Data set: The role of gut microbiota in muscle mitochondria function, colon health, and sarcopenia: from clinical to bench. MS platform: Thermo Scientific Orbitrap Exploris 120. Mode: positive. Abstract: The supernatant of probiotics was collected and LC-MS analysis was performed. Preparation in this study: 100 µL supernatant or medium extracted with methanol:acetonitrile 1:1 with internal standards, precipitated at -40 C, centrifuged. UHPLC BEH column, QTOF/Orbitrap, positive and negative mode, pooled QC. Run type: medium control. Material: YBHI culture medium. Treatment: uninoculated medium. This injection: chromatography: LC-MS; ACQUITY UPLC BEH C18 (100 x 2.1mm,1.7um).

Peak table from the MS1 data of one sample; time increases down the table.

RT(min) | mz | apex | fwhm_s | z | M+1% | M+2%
3.70 | 187.1 | 2.5e6 | 3 | - | - | -
3.70 | 593.3 | 2.2e6 | 3 | 1 | 36 | -
3.70 | 205.1 | 1.2e6 | 5 | - | - | -
3.70 | 338.2 | 1.1e6 | 3 | - | - | -
3.70 | 282.1 | 1.0e6 | 6 | - | - | -
3.70 | 309.1 | 9.1e5 | 3 | - | - | -
3.70 | 311.1 | 8.3e5 | 3 | - | - | -
3.70 | 332.2 | 7.2e5 | 4 | - | - | -
3.70 | 842.4 | 6.2e5 | 4 | 1 | 58 | -
3.70 | 1025.0 | 4.9e5 | 4 | 1 | 55 | -
3.70 | 427.2 | 4.6e5 | 8 | - | - | -
3.70 | 654.8 | 4.0e5 | 6 | 1 | 62 | -
3.70 | 95.1 | 4.0e5 | 4 | - | - | -
3.70 | 870.5 | 3.9e5 | 3 | - | - | -
3.70 | 836.9 | 3.8e5 | 4 | - | - | -
3.70 | 609.3 | 3.6e5 | 2 | - | - | -
3.70 | 1025.5 | 3.6e5 | 4 | - | - | -
3.70 | 712.3 | 3.2e5 | 4 | - | - | -
3.70 | 239.1 | 2.7e5 | 21 | - | - | -
3.70 | 126.1 | 2.7e5 | 15 | - | - | -
3.70 | 738.3 | 2.6e5 | 3 | - | - | -
3.71 | 398.2 | 2.8e6 | 4 | 1 | 18 | -
3.71 | 774.4 | 2.0e6 | 4 | - | - | -
3.71 | 415.2 | 1.7e6 | 4 | - | - | -
3.71 | 877.4 | 1.6e6 | 3 | 1 | 44 | -
3.71 | 636.1 | 1.1e6 | 3 | - | - | -
3.71 | 884.5 | 8.6e5 | 3 | - | - | -
3.71 | 1035.5 | 8.4e5 | 5 | - | - | -
3.71 | 293.1 | 8.2e5 | 3 | - | - | -
3.71 | 228.2 | 8.2e5 | 5 | - | - | -
3.71 | 619.3 | 7.1e5 | 4 | - | - | -
3.71 | 445.2 | 5.6e5 | 7 | - | - | -
3.71 | 888.5 | 5.5e5 | 3 | - | - | -
3.71 | 462.2 | 4.7e5 | 5 | - | - | -
3.71 | 538.3 | 4.7e5 | 7 | - | - | -
3.71 | 834.4 | 4.7e5 | 9 | - | - | -
3.71 | 808.5 | 3.6e5 | 5 | - | - | -
3.71 | 231.1 | 3.3e5 | 5 | - | - | -
3.71 | 727.4 | 2.8e5 | 5 | - | - | -
3.72 | 835.4 | 2.5e6 | 5 | 1 | 57 | -
